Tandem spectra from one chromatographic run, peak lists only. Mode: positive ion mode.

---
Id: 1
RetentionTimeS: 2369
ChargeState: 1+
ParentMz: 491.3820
mz: [123.1201,165.1319,270.3030,431.3906,433.4221,435.3754,445.3524,455.4406,473.3772,474.2448]
intensity: [4.8,6.5,4.6,8.3,8.8,6.2,4.9,9.7,100.0,10.9]

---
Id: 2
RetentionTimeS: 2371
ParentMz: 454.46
mz: [267.2945,300.3722,329.2016,391.4121,409.4208,419.2910,436.4038,437.3781]
intensity: [5.4,4.8,7.6,4.3,5.8,4.9,41.2,100.0]

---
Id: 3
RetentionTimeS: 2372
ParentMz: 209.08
mz: [139.1793,148.9923,166.9938,191.0391]
intensity: [5.5,95.8,55.9,100.0]

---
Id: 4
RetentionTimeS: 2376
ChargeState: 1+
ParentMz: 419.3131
mz: [71.0609,85.0905,113.0975,127.0848,148.9887,181.1497,261.0890,275.0787,289.0782,293.1032,401.3704]
intensity: [7.8,21.5,7.6,72.7,18.7,4.5,13.0,100.0,10.9,24.3,12.1]

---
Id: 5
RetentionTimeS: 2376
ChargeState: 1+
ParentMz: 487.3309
mz: [319.1444,375.2065,431.2688]
intensity: [26.0,100.0,14.7]

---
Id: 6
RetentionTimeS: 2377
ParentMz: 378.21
mz: [99.0436,148.1035,334.0877]
intensity: [100.0,56.8,53.3]

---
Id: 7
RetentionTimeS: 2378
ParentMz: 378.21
mz: [97.0976,99.0634,101.1272,111.0843,114.1474,139.1776,141.1599,142.0778,152.1710,155.0812,248.1956,249.1409,284.2697,285.1584,302.3167,320.1523,322.3776,343.2526,348.4082,360.2487,361.2892,369.8176]
intensity: [13.9,26.0,7.4,22.8,6.8,10.8,11.4,8.4,6.8,7.1,21.1,7.7,8.8,7.1,6.3,6.4,8.9,6.9,45.0,100.0,46.4,6.8]

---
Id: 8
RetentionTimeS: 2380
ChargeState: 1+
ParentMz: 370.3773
mz: [300.3111,314.3729,342.4055,352.3544,353.2812,370.3748]
intensity: [7.2,6.9,14.4,100.0,10.2,61.1]

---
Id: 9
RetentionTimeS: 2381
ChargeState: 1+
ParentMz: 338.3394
mz: [212.2444,226.2026,240.2261,254.2682,268.2210,282.3022,303.2871,321.3249]
intensity: [4.2,4.6,6.3,5.5,5.7,4.7,49.5,100.0]

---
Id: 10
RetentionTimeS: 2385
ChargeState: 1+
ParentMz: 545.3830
mz: [241.2629,310.2361,431.3580,432.5310,433.4862,445.7863,447.5276,458.4359,459.5475,471.4390,482.5654,487.4626,489.3034,499.2980,500.3571,502.5907,503.5781,509.6154,510.5139,526.4371,527.5289,528.4825]
intensity: [4.2,4.2,5.4,6.9,7.2,4.2,4.6,5.3,5.0,9.5,11.0,11.4,61.2,21.1,100.0,5.5,5.6,4.1,5.3,8.0,80.6,23.0]

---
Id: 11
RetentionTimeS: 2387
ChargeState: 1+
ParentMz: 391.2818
mz: [71.0669,113.0934,148.9781,166.9902,261.1274,279.1201,335.3101,373.3329]
intensity: [12.7,33.5,100.0,18.8,16.4,96.1,5.5,13.9]

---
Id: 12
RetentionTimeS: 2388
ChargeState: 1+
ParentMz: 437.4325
mz: [95.0734,97.0963,109.0922,123.0983,125.0978,137.1058,138.1384,139.1260,151.1100,153.1392,165.1515,179.1742,193.2175,207.1593,233.2963,235.2376,275.2079,377.3926,381.3138,392.3694,393.3856,419.4026]
intensity: [34.2,32.2,63.3,61.2,47.6,42.7,41.0,26.6,100.0,29.1,41.8,33.3,61.6,20.7,21.9,19.0,15.8,15.7,28.8,17.1,18.4,94.1]

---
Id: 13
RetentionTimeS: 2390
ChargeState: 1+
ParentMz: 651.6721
mz: [389.1497,427.1281,455.1594,483.1909,493.2097,511.2223,539.2528,595.3146]
intensity: [4.1,6.4,6.8,35.8,5.4,6.6,100.0,10.1]

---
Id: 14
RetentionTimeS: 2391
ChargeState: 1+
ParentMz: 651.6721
mz: [326.3579,539.4039,595.3576,596.3802,605.4202]
intensity: [100.0,5.7,58.4,15.1,5.8]

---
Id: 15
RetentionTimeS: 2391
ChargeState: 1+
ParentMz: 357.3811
mz: [92.0510,171.1122,179.0218,203.1387,232.1689,301.3294,327.3438,331.9534,339.3446,339.3780,341.2962]
intensity: [10.3,100.0,13.1,50.5,61.6,19.4,52.9,11.7,56.1,34.5,11.9]

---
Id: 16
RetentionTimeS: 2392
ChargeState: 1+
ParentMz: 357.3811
mz: [127.1151,140.1118,171.1950,201.2007,203.1446,209.0964,235.2394,241.2133,245.2077,247.2137,269.3198,273.3103,283.2320,298.3052,301.3203,311.3713,313.2145,327.4023,328.3506,340.3619,341.3287,348.7061]
intensity: [16.8,23.2,61.1,30.4,60.1,10.8,11.2,11.8,20.9,15.3,17.5,53.7,29.4,24.0,100.0,16.8,11.8,47.2,10.3,46.7,19.1,11.2]

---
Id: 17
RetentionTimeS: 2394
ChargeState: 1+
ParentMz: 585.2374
mz: [211.1945,339.9904,566.3395,568.1434]
intensity: [23.0,12.7,4.2,100.0]

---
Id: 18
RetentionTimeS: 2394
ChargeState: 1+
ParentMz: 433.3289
mz: [99.0952,127.0834,141.1157,149.0082,167.0990,275.0437,289.1247,293.1776,307.2700,377.4045,415.4232]
intensity: [27.9,93.1,100.0,9.7,4.2,96.5,73.4,66.3,44.0,4.7,7.4]

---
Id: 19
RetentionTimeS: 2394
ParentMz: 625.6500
mz: [105.0693,312.3246,313.3279,314.3314,339.2880]
intensity: [29.0,54.2,100.0,51.2,11.6]

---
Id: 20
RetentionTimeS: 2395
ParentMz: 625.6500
mz: [312.3394,313.3285,314.2957,339.2179]
intensity: [53.5,100.0,52.0,7.8]

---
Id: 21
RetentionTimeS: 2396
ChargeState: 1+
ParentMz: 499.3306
mz: [331.1443,387.2066,443.2691]
intensity: [12.2,59.8,100.0]

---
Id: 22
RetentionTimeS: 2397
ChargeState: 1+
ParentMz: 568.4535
mz: [123.1164,311.2932,368.3507,394.3663,568.4544]
intensity: [17.2,9.3,100.0,4.7,32.0]

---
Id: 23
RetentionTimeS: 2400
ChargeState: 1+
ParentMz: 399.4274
mz: [199.0798,231.1680,255.2858,273.3049,299.1591,300.2108,311.3880,339.3827,340.2780,343.3533,353.3774,354.3311,368.3293,381.3088,382.4402]
intensity: [21.4,52.9,28.3,24.7,100.0,7.5,5.7,47.0,5.4,4.1,12.7,4.8,4.9,42.0,13.8]

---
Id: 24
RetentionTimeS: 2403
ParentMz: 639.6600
mz: [269.2862,326.3723,328.3711,339.3917,353.3922,369.3532,397.4341,399.2650,439.3951,507.7458,542.5834,554.6637,563.4460,565.6222,577.1035,581.5496,583.3799,584.4086,603.7179,604.5945,621.5818,622.5638]
intensity: [8.5,70.2,97.5,21.0,27.7,8.3,8.2,11.9,7.4,10.1,7.9,9.0,7.8,11.3,8.0,19.4,100.0,12.7,8.5,15.9,71.4,45.9]

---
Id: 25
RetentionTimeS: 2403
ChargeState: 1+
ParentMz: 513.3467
mz: [401.2220,457.2843,513.3469]
intensity: [16.8,100.0,15.6]

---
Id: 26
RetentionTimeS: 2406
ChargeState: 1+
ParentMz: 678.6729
mz: [184.1320,312.3445,340.0812,620.7089,622.4647,623.4410,660.5828,661.5256,662.5594]
intensity: [9.6,100.0,4.2,4.7,4.6,9.0,14.8,48.2,8.2]

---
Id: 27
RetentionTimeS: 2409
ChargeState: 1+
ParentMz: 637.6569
mz: [312.3420,326.4012,458.2672,581.3294,582.4418,619.6504]
intensity: [14.9,100.0,4.3,59.9,11.7,6.2]

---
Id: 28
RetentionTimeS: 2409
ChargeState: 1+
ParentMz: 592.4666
mz: [104.1063,184.0726,592.4674]
intensity: [100.0,21.7,62.1]

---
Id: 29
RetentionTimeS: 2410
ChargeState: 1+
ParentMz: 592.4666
mz: [168.0749,181.0300,184.0498,270.9647,391.4604,479.4069,515.4769,529.6782,531.4066,532.5097,533.5004,534.4307,535.4669,536.4360,546.4957,547.4711,556.5253,557.6660,573.6070,574.5206,575.5286,583.6632]
intensity: [5.0,6.3,22.6,7.1,4.8,5.0,19.6,6.1,37.3,17.5,25.6,5.7,7.8,35.9,5.2,10.4,11.1,14.6,13.0,100.0,19.3,8.4]

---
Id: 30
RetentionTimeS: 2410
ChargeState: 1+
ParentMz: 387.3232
mz: [173.2014,201.1241,219.1357,243.2003,331.2022,369.3249]
intensity: [9.8,100.0,10.8,6.1,10.1,6.6]

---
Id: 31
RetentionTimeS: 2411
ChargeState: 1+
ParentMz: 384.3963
mz: [310.3089,323.3296,324.3639,328.3564,338.3767,342.3723,366.3714]
intensity: [40.8,79.7,6.8,10.6,5.5,6.4,100.0]

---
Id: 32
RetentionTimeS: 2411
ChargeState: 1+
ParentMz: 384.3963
mz: [323.3716,366.4126,367.3452]
intensity: [24.2,100.0,10.7]

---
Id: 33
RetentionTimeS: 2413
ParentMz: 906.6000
mz: [283.0800,286.9417,625.6153,647.5633,721.6107,819.6445,889.7538]
intensity: [20.0,19.9,10.4,100.0,4.1,4.5,6.1]

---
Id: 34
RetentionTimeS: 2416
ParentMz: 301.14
mz: [95.0939,149.1853,157.1980,165.1873,169.0588,197.2487,205.0292,212.9526,215.2627,217.0742,227.1729,231.2769,237.2857,241.2891,243.0969,245.1994,255.2232,259.2968,266.3204,283.2365,284.2968]
intensity: [9.6,13.9,4.8,16.5,11.3,6.9,5.3,6.0,4.5,13.2,14.4,18.7,8.1,8.1,9.2,39.1,17.3,14.4,4.6,100.0,24.1]

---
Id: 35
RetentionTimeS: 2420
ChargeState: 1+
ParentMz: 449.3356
mz: [123.0908,151.1343,165.1294,183.1361,193.1354,270.3173,391.4245,393.3580,413.5060,431.4141,432.4043]
intensity: [5.8,7.3,17.1,6.7,4.1,7.0,11.3,11.9,11.7,100.0,6.3]

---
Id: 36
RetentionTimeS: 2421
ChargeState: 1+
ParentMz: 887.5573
mz: [227.2516,282.9749,455.3672,605.5510,606.6306,627.5571,857.5707,870.7511]
intensity: [7.5,29.7,16.7,17.4,4.1,100.0,11.9,4.6]

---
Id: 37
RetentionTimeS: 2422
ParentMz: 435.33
mz: [85.0636,86.0944,99.1231,127.1358,128.1075,141.0523,151.1568,165.1503,275.2720,276.1813,277.1812,289.1939,290.1713,291.1807,294.1272,295.2859,308.2665,309.2788,323.2530,377.3919,399.4171,417.4030]
intensity: [16.6,9.8,8.8,17.3,15.1,22.1,11.6,7.3,8.4,14.3,21.9,7.9,13.5,19.9,7.8,11.7,7.1,12.1,7.0,37.2,11.3,100.0]

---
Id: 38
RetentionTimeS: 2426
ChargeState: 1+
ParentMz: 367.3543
mz: [111.1104,123.0738,213.1819,223.1996,227.1196,241.1840,255.2029,269.2700,283.1965,297.3520,311.2632,331.3762,349.3411]
intensity: [4.1,5.5,6.4,4.8,10.4,8.3,7.2,9.8,13.7,12.4,16.4,12.6,100.0]

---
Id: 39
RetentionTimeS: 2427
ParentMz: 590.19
mz: [235.1433,249.0193,309.3805,321.2121,489.6545,529.5018,530.4807,531.5234,532.4687,534.4487,544.7644,545.5595,554.6380,555.5106,570.8001,571.5281,572.5051,573.4112]
intensity: [4.6,4.0,8.7,5.6,5.3,8.6,15.3,25.9,13.1,4.9,4.4,7.1,10.1,5.8,5.9,32.9,55.1,100.0]

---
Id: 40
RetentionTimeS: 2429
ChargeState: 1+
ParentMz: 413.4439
mz: [123.1505,129.1020,203.1371,215.2259,227.1601,245.2379,269.1899,273.2908,283.2470,287.2058,301.2039,302.1686,312.6636,329.3671,353.1440,354.2073,357.2582,371.3122,377.4257,395.3764,396.3744,397.3196]
intensity: [4.5,4.5,5.8,4.5,4.3,9.5,10.9,5.6,5.9,10.0,26.9,9.2,5.9,6.0,21.3,10.4,20.1,4.2,4.5,100.0,39.7,4.5]

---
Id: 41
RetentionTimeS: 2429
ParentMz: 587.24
mz: [211.1531,250.1522,342.0145,568.6020,569.6851,570.3552]
intensity: [14.4,16.3,13.5,8.9,38.9,100.0]

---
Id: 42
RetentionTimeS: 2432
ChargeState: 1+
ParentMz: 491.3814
mz: [123.1659,431.4755,433.4980,435.4177,455.5263,473.4456,474.3711,482.9550]
intensity: [5.5,11.3,14.0,7.2,9.4,100.0,9.6,4.5]

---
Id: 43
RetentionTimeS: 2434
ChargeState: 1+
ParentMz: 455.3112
mz: [175.0755,183.1629,231.2444,239.2344,245.1081,267.2727,269.2740,287.2242,296.2866,315.2342,316.2966,325.1683,329.2097,341.2871,353.3290,385.3723,395.3540,399.4022,413.4307,423.4287,437.4633,438.4655]
intensity: [8.8,11.6,6.9,9.8,10.6,14.8,6.6,32.9,6.7,31.6,7.5,10.7,38.3,6.1,7.9,10.5,15.8,16.4,36.4,8.3,100.0,66.6]

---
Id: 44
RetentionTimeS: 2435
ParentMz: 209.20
mz: [148.9949,153.1804,166.9867,191.1018]
intensity: [91.3,4.6,45.3,100.0]

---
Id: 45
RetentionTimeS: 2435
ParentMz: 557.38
mz: [389.1874,445.2480,501.3106,557.3737]
intensity: [4.4,86.5,100.0,43.0]

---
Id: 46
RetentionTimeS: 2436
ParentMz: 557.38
mz: [292.2257,445.2003,475.3843,501.3205,539.3449,540.4424,548.9802]
intensity: [8.3,9.7,4.8,100.0,26.1,26.1,4.1]

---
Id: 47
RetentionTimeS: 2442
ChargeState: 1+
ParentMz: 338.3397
mz: [184.1595,226.1940,240.1982,254.2547,268.3256,282.3237,303.2841,320.6734,321.3255]
intensity: [4.1,5.1,5.1,6.7,5.2,6.0,54.5,8.2,100.0]

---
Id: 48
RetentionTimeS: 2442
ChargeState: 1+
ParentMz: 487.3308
mz: [319.1445,375.2065,431.2690]
intensity: [26.0,100.0,15.2]

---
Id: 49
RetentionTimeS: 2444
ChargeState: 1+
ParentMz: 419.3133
mz: [71.0564,85.1037,127.0897,141.1367,149.0384,181.1031,261.1687,275.1425,289.2379,293.1681,363.1316,401.3434]
intensity: [7.3,19.1,60.5,8.5,33.2,4.6,12.1,100.0,9.9,18.3,7.0,19.3]

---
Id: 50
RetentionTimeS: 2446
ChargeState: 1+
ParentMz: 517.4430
mz: [363.3294,405.3481,445.4280,502.4462]
intensity: [15.0,100.0,4.8,12.7]

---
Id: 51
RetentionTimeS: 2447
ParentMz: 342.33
mz: [296.3299,311.2929,324.3602]
intensity: [8.5,100.0,6.4]

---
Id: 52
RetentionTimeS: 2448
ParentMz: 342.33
mz: [311.3191,325.3520]
intensity: [100.0,23.4]

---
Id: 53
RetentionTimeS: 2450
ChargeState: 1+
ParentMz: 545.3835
mz: [403.3656,415.4410,459.3810,471.4738,487.5198,489.3085,499.5063,500.4708,502.3578,526.7236,527.5111,528.5542]
intensity: [5.1,4.8,9.6,9.5,10.7,59.4,15.4,100.0,9.0,5.4,54.5,10.7]

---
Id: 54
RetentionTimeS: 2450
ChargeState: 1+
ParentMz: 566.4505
mz: [104.1063,124.9992,184.0726,566.4513]
intensity: [100.0,7.9,37.4,14.5]

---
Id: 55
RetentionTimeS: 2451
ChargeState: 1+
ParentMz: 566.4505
mz: [184.0688,263.1870,333.2450,463.4085,489.4892,502.7284,503.5526,505.4315,506.4601,507.4140,508.4766,510.4025,511.4259,520.7924,521.5771,530.5700,531.5143,534.7302,547.6674,548.5472,549.5084]
intensity: [5.6,5.1,5.9,5.8,8.1,4.8,6.3,14.9,10.1,15.3,19.6,4.3,9.6,5.9,15.3,10.6,16.1,5.7,8.1,100.0,52.1]

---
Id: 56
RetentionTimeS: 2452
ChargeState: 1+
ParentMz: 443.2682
mz: [387.1898,388.1725,398.3253,425.3298,426.3257]
intensity: [100.0,11.9,5.2,20.9,4.7]

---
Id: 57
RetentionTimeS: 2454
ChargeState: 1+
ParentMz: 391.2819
mz: [71.0910,113.0983,149.0287,167.0530,261.0308,279.1772,335.3683,373.4074]
intensity: [11.4,26.5,100.0,21.3,16.3,88.2,4.0,14.4]

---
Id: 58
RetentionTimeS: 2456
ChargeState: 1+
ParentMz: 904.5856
mz: [255.2059,283.2018,287.0080,566.4271,627.7305,635.5145,644.5745,645.6145,719.8480,785.5911,806.6555,807.7274,812.5783,813.5793,817.6141,818.6220,819.5910,851.8240,860.5159,870.0729,886.6963,887.6727]
intensity: [16.9,17.1,32.2,15.9,21.4,19.8,26.4,56.9,32.2,33.7,20.4,20.6,26.4,100.0,98.6,32.2,22.6,24.3,19.8,15.8,59.2,33.5]

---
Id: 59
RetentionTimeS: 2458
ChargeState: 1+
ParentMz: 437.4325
mz: [95.0855,97.1165,109.1104,111.1086,123.1339,125.1245,137.1343,139.1316,151.1087,153.1568,165.1394,179.1923,191.1670,193.1617,233.2133,377.3889,381.2957,392.3517,393.4137,401.4857,419.4045,437.4307]
intensity: [30.5,19.2,49.5,32.9,45.4,28.8,29.7,22.4,84.8,14.2,30.5,23.0,17.9,35.6,13.4,14.2,51.3,15.9,19.6,41.7,100.0,32.1]

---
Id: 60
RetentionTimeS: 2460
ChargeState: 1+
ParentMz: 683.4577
mz: [309.2574,314.3101,341.0588,370.4272,429.1971,494.3988,571.4425,623.7227,624.4949,625.5267,627.5307,637.5420,665.7213,666.3670]
intensity: [4.6,9.9,4.7,19.4,8.2,4.6,5.8,10.2,76.4,4.4,5.1,4.6,35.3,100.0]

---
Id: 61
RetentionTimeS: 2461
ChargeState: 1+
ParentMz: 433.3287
mz: [85.1144,99.1276,127.1300,141.1092,149.0341,275.0769,289.0843,293.1419,307.2328,415.4871]
intensity: [44.1,18.4,68.6,72.3,6.6,78.3,100.0,18.2,20.6,4.7]

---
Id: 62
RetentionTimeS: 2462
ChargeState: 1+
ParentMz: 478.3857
mz: [433.3098,460.4316]
intensity: [100.0,5.1]

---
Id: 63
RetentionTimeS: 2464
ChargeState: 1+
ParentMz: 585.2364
mz: [211.2646,340.0623,529.4116,566.4203,568.0316]
intensity: [17.8,8.3,7.1,7.1,100.0]

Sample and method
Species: Homo sapiens
Instrument: LTQ Orbitrap Velos
Material: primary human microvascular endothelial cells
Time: 0 h
Method: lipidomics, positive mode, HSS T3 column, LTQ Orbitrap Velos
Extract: MPLEx chloroform phase (lipids)
Treatment: mock infection
Project: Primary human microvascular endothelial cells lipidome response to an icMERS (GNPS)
